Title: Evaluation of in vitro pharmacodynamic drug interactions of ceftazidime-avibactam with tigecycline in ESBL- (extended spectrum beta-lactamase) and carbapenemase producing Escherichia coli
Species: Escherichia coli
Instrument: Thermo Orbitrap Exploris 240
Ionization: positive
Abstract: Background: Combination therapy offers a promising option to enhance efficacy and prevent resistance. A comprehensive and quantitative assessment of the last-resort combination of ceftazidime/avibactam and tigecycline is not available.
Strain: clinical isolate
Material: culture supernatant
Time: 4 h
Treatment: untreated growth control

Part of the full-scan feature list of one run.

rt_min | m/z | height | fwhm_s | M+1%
6.09 | 677.2958 | 1.6e6 | 6 | 47
6.09 | 575.3212 | 1.6e6 | 8 | 38
6.09 | 611.2879 | 6.6e5 | 4 | -
6.09 | 549.2424 | 6.1e5 | 7 | -
6.10 | 344.1037 | 4.3e6 | 6 | 15
6.10 | 378.2019 | 3.4e6 | 9 | 27
6.10 | 328.1297 | 2.0e6 | 6 | -
6.10 | 157.0969 | 9.4e5 | 16 | -
6.10 | 531.2950 | 8.6e5 | 6 | -
6.10 | 445.2653 | 5.2e5 | 8 | -
6.12 | 591.3160 | 5.0e6 | 6 | 34
6.12 | 102.0548 | 4.8e6 | 12 | 6
6.12 | 138.0547 | 1.7e6 | 9 | -
6.12 | 138.0483 | 1.6e6 | 12 | -
6.12 | 657.3245 | 1.3e6 | 7 | 39
6.12 | 316.1974 | 1.2e6 | 8 | -
6.12 | 109.0631 | 8.5e5 | 8 | -
6.12 | 613.2976 | 7.9e5 | 7 | 38
6.12 | 557.2110 | 5.3e5 | 6 | -
6.13 | 330.2019 | 3.8e6 | 7 | 15
6.13 | 61.0105 | 3.0e6 | 11 | -
6.13 | 135.0274 | 2.7e6 | 11 | -
6.13 | 151.0575 | 2.4e6 | 11 | -
6.13 | 183.1490 | 1.9e6 | 7 | 10
6.13 | 400.1862 | 1.5e6 | 7 | -
6.13 | 251.1136 | 1.2e6 | 8 | 20
6.13 | 667.3767 | 1.2e6 | 11 | 33
6.13 | 197.1282 | 1.1e6 | 8 | -
6.13 | 519.2552 | 1.1e6 | 7 | 25
6.13 | 87.0261 | 1.1e6 | 12 | -
6.13 | 615.3702 | 8.3e5 | 5 | -
6.13 | 505.2763 | 6.8e5 | 7 | -
6.13 | 302.2070 | 6.7e5 | 15 | -
6.13 | 407.2649 | 5.1e5 | 15 | -
6.15 | 308.1577 | 5.9e6 | 7 | 16
6.15 | 211.1439 | 3.1e6 | 7 | 15
6.15 | 470.2967 | 2.9e6 | 7 | 29
6.15 | 593.3259 | 2.7e6 | 6 | 39
6.15 | 287.1731 | 2.7e6 | 6 | -
6.15 | 491.2499 | 2.7e6 | 7 | 29
